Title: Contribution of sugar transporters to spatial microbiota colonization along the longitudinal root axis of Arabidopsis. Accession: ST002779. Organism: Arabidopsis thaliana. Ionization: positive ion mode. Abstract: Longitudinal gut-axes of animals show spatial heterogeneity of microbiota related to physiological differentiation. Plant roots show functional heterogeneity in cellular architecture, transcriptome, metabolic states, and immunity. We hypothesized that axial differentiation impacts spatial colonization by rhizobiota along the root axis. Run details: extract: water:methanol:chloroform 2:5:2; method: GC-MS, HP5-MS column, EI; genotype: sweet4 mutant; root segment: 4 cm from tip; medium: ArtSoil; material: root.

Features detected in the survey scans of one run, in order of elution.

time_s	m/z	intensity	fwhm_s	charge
1206	117.0	6.2e3	3	1
1206	329.3	6.1e3	2	1
1206	213.1	4.9e3	2	1
1206	97.0	4.0e3	3	-
1206	85.1	4.0e3	3	-
1206	145.0	3.7e3	2	-
1206	159.0	3.7e3	2	1
1206	247.1	3.2e3	2	1
1206	143.0	2.9e3	2	-
1206	231.1	2.8e3	2	-
1206	81.0	2.5e3	3	-
1206	113.0	2.5e3	3	-
1206	215.1	2.3e3	2	-
1206	171.0	1.9e3	2	-
1206	170.0	1.6e3	2	-
1206	201.1	8.5e3	2	1
1206	313.3	7.1e3	2	1
1206	71.1	4.3e3	3	-
1206	132.0	3.9e3	3	-
1206	95.1	3.6e3	2	-
1206	156.0	3.2e3	2	-
1206	112.1	3.1e3	2	-
1206	157.0	2.5e3	3	-
1206	229.1	2.3e3	2	-
1206	84.0	2.3e3	3	-
1206	67.0	2.1e3	2	-
1206	91.0	2.0e3	3	-
1206	228.1	1.7e3	2	-
1206	123.0	1.7e3	2	-
1206	206.0	1.4e3	2	-
1206	204.1	1.1e4	2	-
1206	129.0	6.9e3	2	-
1206	111.1	6.1e3	2	-
1206	83.0	4.4e3	2	-
1206	139.1	2.3e3	2	-
1206	246.1	2.2e3	2	-
1206	109.0	2.2e3	3	-
1206	173.0	2.2e3	2	-
1206	82.0	2.1e3	2	-
1206	469.3	1.9e3	2	1
1206	421.2	1.5e3	1	1
1207	185.1	4.0e3	2	-
1207	205.1	3.3e3	2	-
1207	297.2	2.0e3	2	-
1207	99.0	1.8e3	2	-
1207	243.1	1.4e3	2	-
1207	367.3	1.6e3	2	1
1207	296.2	1.5e3	2	-
1207	386.2	1.6e3	2	-
1219	243.0	1.3e3	2	-
1220	221.0	3.1e3	2	-
1220	295.0	1.4e3	2	-
1226	66.9	1.4e3	5	-
1231	242.0	2.2e3	2	-
1231	314.1	1.8e3	2	-
1232	156.0	2.4e3	2	-
1232	178.9	1.9e3	2	-
1232	467.1	1.9e3	2	1
1232	453.0	1.4e3	2	1
1232	313.0	1.3e3	2	-
1232	451.1	4.6e3	2	-
1232	218.1	4.6e3	2	-
1232	389.0	2.7e3	2	-
1232	452.1	2.5e3	2	-
1232	372.9	2.4e3	2	1
1232	218.9	1.8e3	3	-
1232	529.1	1.8e3	1	1
1232	466.0	1.4e3	2	-
1232	390.0	1.5e3	2	-
1232	348.1	1.5e3	2	1
1234	67.0	1.7e3	8	-
1234	112.1	9.2e3	2	-
1234	83.1	5.1e3	2	-
1234	82.0	1.9e3	1	-
1234	158.0	1.7e3	2	-
1234	111.0	1.5e3	4	-
1234	70.1	9.3e3	2	-
1234	71.1	8.1e3	2	-
1234	113.1	5.2e3	2	1
1234	84.0	4.0e3	2	-
1234	97.1	3.2e3	2	-
1234	143.0	3.1e3	2	-
1234	139.1	3.1e3	2	-
1234	125.0	2.3e3	2	-
1234	166.0	2.3e3	2	-
1235	98.0	3.5e3	2	-
1235	203.1	2.5e3	2	-
1235	297.2	2.4e3	2	1
1235	157.0	1.8e3	5	-
1235	81.0	1.7e3	5	-
1235	121.0	1.6e3	2	-
1235	138.0	1.5e3	1	-
1235	184.0	1.3e3	2	-
1235	315.1	1.3e3	2	-
1235	361.2	1.2e4	2	1
1235	169.0	1.9e3	2	-
1235	115.9	1.9e3	2	-
1235	271.0	1.9e3	2	1
1235	101.0	1.6e3	3	-
1235	117.0	4.9e3	2	1
1235	161.0	1.7e3	2	-
1240	169.0	2.7e3	2	-
1240	243.0	1.7e3	2	-
1240	271.1	2.1e3	2	-
1240	189.0	2.1e3	2	-
1240	333.1	1.6e3	2	1
1240	245.0	1.4e3	2	-
1240	319.1	1.5e3	2	-
1240	89.0	1.7e3	2	-
1240	494.2	1.6e3	2	1
1240	305.1	1.5e3	2	-
1243	129.0	3.4e3	3	-
1243	132.0	3.1e3	2	-
1243	117.0	4.9e3	3	-
1243	361.1	4.4e3	2	-
1243	425.4	3.3e3	1	1
1244	475.0	2.4e3	2	-
1244	403.0	2.3e3	2	1
1244	369.1	1.1e4	2	1
1244	267.0	9.1e3	2	1
1244	401.0	7.5e3	2	1
1244	415.0	7.0e3	2	1
1244	327.0	6.9e3	2	1
1244	265.0	4.6e3	2	-
1244	205.0	4.6e3	2	-
1244	279.0	4.4e3	2	-
1244	324.9	4.1e3	2	-
1244	339.0	3.4e3	2	-
1244	145.0	3.2e3	3	-
1244	399.0	2.9e3	2	-
1244	417.0	2.4e3	2	1
1244	329.0	2.1e3	2	-
1244	489.1	2.1e3	1	-
1244	248.9	1.6e3	3	-
1244	340.0	1.5e3	2	-
1244	266.0	1.5e3	2	-
1244	487.1	1.4e3	2	1
1244	400.0	1.4e3	1	-
1244	476.0	1.3e3	1	-
1245	505.2	7.5e3	2	1
1245	460.9	2.4e3	2	1
1245	219.0	1.9e3	3	-
1245	250.9	1.9e3	2	-
1245	325.9	1.7e3	2	-
1245	413.0	1.7e3	1	1
1245	535.0	1.3e3	2	-
1245	489.0	1.8e3	2	-
1251	204.1	5.0e3	3	-
1251	361.1	3.5e3	2	1
1256	169.0	3.5e3	2	1
1256	315.0	2.0e3	2	-
1256	243.0	1.8e3	2	-
1256	361.2	6.3e3	2	1
1256	196.0	1.9e3	1	-
1256	271.1	1.4e3	2	-
1256	271.0	1.3e3	2	-
1259	156.0	2.2e3	2	-
1259	389.0	1.5e3	2	-
1259	373.0	2.1e3	2	1
1259	451.1	3.2e3	2	-
1259	187.0	2.4e3	1	-
1259	529.1	1.8e3	2	1
1259	452.0	1.7e3	2	-
1259	467.1	1.4e3	1	1
1260	361.1	1.9e3	2	-
1263	197.0	3.2e3	2	1
1263	169.0	1.9e3	2	-
1263	315.0	1.8e3	2	1
1263	299.0	2.2e3	2	1
1266	295.0	1.8e3	2	-
1266	221.0	2.7e3	3	-
1267	71.1	5.6e3	2	-
1267	70.0	3.1e3	2	-
1267	132.0	2.8e3	2	-
1267	201.1	1.0e4	1	1
1267	341.2	7.2e3	2	1
1267	117.0	5.8e3	2	-
1267	129.0	5.7e3	2	-
1267	111.1	5.6e3	2	-
1267	357.3	5.4e3	1	1
1267	97.1	5.2e3	2	-
1267	247.1	5.0e3	2	1
1267	83.1	5.0e3	2	-
1267	213.1	4.9e3	1	1
1267	145.1	4.4e3	2	-
1267	98.1	4.3e3	2	-
1267	85.1	4.0e3	2	-
1267	95.0	3.9e3	2	-
1267	159.0	3.2e3	2	1
1267	81.0	3.1e3	2	-
1267	109.0	3.0e3	2	-
1267	139.0	2.9e3	2	-
1267	113.0	2.7e3	2	-
1267	82.0	2.4e3	2	-
1267	246.1	2.2e3	2	-
1267	156.0	2.2e3	2	-
1267	99.1	2.1e3	2	-
1267	123.1	2.0e3	2	-
1267	157.0	2.0e3	2	-
1267	172.0	1.9e3	2	-
1267	215.1	1.8e3	2	-
1267	173.0	1.7e3	2	-
1267	266.1	1.6e3	2	-
1267	110.1	1.6e3	2	-
1267	185.0	1.5e3	2	-
1267	228.1	1.5e3	2	-
1267	340.2	1.4e3	1	-
1267	138.0	1.4e3	2	-
1267	198.0	1.3e3	1	-
1267	171.1	1.3e3	2	-
1267	68.0	1.3e3	2	-
1267	288.1	1.3e3	1	-
1267	143.0	3.5e3	2	-
1267	84.0	2.6e3	2	-
1267	112.1	2.5e3	2	-
1267	325.2	2.0e3	2	-
1267	229.1	1.9e3	2	-
1267	497.4	1.7e3	1	1
1267	170.0	1.6e3	2	-
1267	137.0	1.6e3	2	-
1267	231.0	1.3e3	2	-
1271	215.1	2.6e3	3	-
1271	138.0	1.8e3	2	-
1271	356.2	1.4e3	4	-
1272	201.1	1.2e4	3	1
1272	341.2	1.0e4	3	1
1272	111.1	8.2e3	3	-
1272	129.0	7.6e3	3	-
1272	117.0	7.5e3	3	-
1272	213.1	6.1e3	2	1
1272	159.0	6.0e3	2	1
1272	145.0	5.9e3	2	-
1272	98.0	4.8e3	3	-
1272	143.0	4.4e3	2	-
1272	246.1	4.3e3	2	-
1272	112.1	4.3e3	3	-
1272	70.1	4.1e3	3	-
1272	231.1	4.0e3	2	1
1272	139.1	3.8e3	3	-
1272	81.1	3.7e3	3	-
1272	229.1	3.7e3	2	-
1272	228.1	3.6e3	1	-
1272	113.0	3.6e3	3	-
1272	173.0	3.4e3	3	-
1272	84.1	3.2e3	3	-
1272	157.0	3.2e3	3	-
1272	109.1	3.1e3	3	-
1272	172.1	3.1e3	2	-
1272	99.1	3.0e3	3	-
1272	82.0	2.8e3	3	-
1272	67.0	2.8e3	4	-
1272	171.0	2.3e3	2	-
1272	126.0	2.1e3	14	-
1272	249.1	2.1e3	4	-
1272	130.0	1.8e3	3	-
1272	230.1	1.6e3	3	-
1272	68.0	1.3e3	3	-
1272	184.0	1.3e3	2	-
1272	357.3	8.1e3	2	1
1272	97.1	6.7e3	3	-
1272	71.1	6.1e3	3	-
1272	247.1	5.8e3	2	1
1272	95.0	5.0e3	3	-
1272	85.1	4.9e3	3	-
1272	169.1	3.2e3	3	-
1272	170.0	2.3e3	3	-
1272	137.0	2.3e3	2	-
1272	497.4	2.1e3	3	1
1272	125.1	1.9e3	3	-
1272	116.0	1.6e3	3	-
1272	134.0	1.6e3	8	-
1272	114.0	1.3e3	2	-
1272	83.1	6.9e3	3	-
1272	91.0	2.9e3	4	-
1272	154.0	2.4e3	3	-
1272	266.2	2.3e3	3	-
1272	72.0	1.7e3	4	-
1272	140.0	1.4e3	3	-
1272	203.0	1.5e3	3	-
1272	123.1	2.4e3	3	-
1272	150.0	1.6e3	4	-
1273	132.0	4.6e3	3	-
1273	110.0	1.6e3	3	-
1273	141.0	1.3e3	3	-
1273	325.2	2.9e3	3	-
1273	395.4	1.9e3	2	1
1273	185.1	7.8e3	2	1
1273	156.0	3.6e3	3	-
1273	324.2	3.2e3	2	-
1273	414.3	2.3e3	2	1
1284	204.1	4.8e3	3	-
1284	239.0	1.9e3	2	1
1288	205.0	3.8e3	2	-
1288	269.0	2.5e3	3	-
1288	265.9	1.7e3	2	-
1288	280.0	1.7e3	2	-
1288	206.0	1.5e3	3	-
1288	369.1	1.1e4	2	1
1288	267.0	9.4e3	2	-
1288	415.1	6.4e3	2	1
1288	265.0	4.7e3	2	-
1288	324.9	4.5e3	2	-
1288	279.1	3.9e3	2	-
1288	145.0	2.9e3	2	-
1288	327.9	2.9e3	2	-
1288	403.0	2.1e3	2	1
1288	460.9	2.0e3	2	1
1288	413.0	1.7e3	2	1
1288	577.2	1.7e3	2	1
1288	325.9	1.7e3	2	-
1288	327.0	7.0e3	2	-
1288	401.0	6.7e3	2	1
1288	505.1	6.4e3	2	1
1288	267.9	3.2e3	2	-
1288	339.0	2.7e3	2	-
1288	399.0	2.7e3	2	1
1288	489.1	2.4e3	2	1
1288	328.9	2.2e3	3	-
1288	402.9	2.1e3	2	1
1288	417.0	2.1e3	2	1
1288	475.0	1.9e3	2	-
1288	219.1	1.9e3	3	-
1288	353.0	1.6e3	2	-
1288	250.9	1.6e3	4	-
1297	137.0	1.4e3	2	-
1297	204.1	1.2e4	3	-
1297	206.0	1.6e3	3	-
1297	189.0	1.7e3	4	-
1297	197.0	5.4e3	2	1
1297	205.0	3.4e3	3	-
1297	259.0	2.0e3	2	1
1297	156.9	1.5e3	4	-
1297	143.0	1.4e3	3	-
1297	129.0	5.6e3	2	-
1297	218.1	4.1e3	2	-
1297	219.0	2.2e3	3	-
1297	230.1	1.9e3	2	-
1297	169.0	1.4e3	3	-
1297	233.0	1.3e3	2	-
1298	318.1	3.7e3	2	-
1298	433.2	2.5e3	2	1
1298	305.1	2.5e3	2	-
1298	319.1	2.4e3	2	-
1298	231.0	1.6e3	2	-
1298	293.1	1.4e3	2	-
1298	243.0	1.4e3	3	-
1298	289.1	2.8e3	2	1
1310	295.0	1.6e3	2	-
1316	299.0	1.6e3	5	-
1317	132.0	1.7e3	2	-
1317	151.0	1.3e3	12	-
1317	309.1	5.8e3	2	1
1317	319.1	4.7e3	2	1
1317	189.0	4.7e3	1	-
1317	229.1	4.1e3	2	-
1317	245.1	3.8e3	2	1
1317	231.1	3.7e3	2	-
1317	232.1	3.6e3	2	-
1317	293.1	3.2e3	1	-
1317	155.0	2.8e3	2	-
1317	163.0	2.7e3	7	-
1317	294.1	2.7e3	2	-
1317	203.0	2.6e3	2	-
1317	257.0	2.5e3	2	1
1317	143.0	2.4e3	2	-
1317	235.1	2.4e3	2	-
1317	236.1	2.3e3	2	-
1317	89.0	2.2e3	2	-
1317	332.0	2.1e3	3	-
1317	252.1	2.0e3	2	-
1317	116.0	1.9e3	4	-
1317	247.1	1.6e3	2	1
1317	333.1	1.6e3	2	1
1317	237.0	1.6e3	1	1
1317	233.0	1.6e3	2	-
1317	118.0	1.5e3	2	-
1317	291.1	1.5e3	2	-
1317	162.0	1.4e3	2	-
1317	234.0	1.3e3	2	-
1317	450.3	8.6e3	2	1
1317	205.1	8.4e3	2	-
1317	117.0	6.2e3	4	-
1317	331.1	5.5e3	2	-
1317	157.0	3.8e3	2	-
1317	101.0	2.3e3	5	-
1317	161.0	2.2e3	4	-
1317	241.0	2.0e3	2	-
1317	220.0	1.6e3	2	-
1317	295.1	1.5e3	2	-
1317	259.0	1.5e3	2	1
1319	230.0	3.0e3	2	-
1320	318.1	3.9e3	2	-
1320	305.1	3.3e3	2	-
1320	319.1	2.9e3	2	-
1320	433.2	2.8e3	2	1
1320	293.1	1.9e3	2	-
1320	306.0	1.8e3	2	-
1328	123.0	1.3e3	24	-
1329	203.0	1.5e3	4	-
1329	157.0	1.5e3	6	-
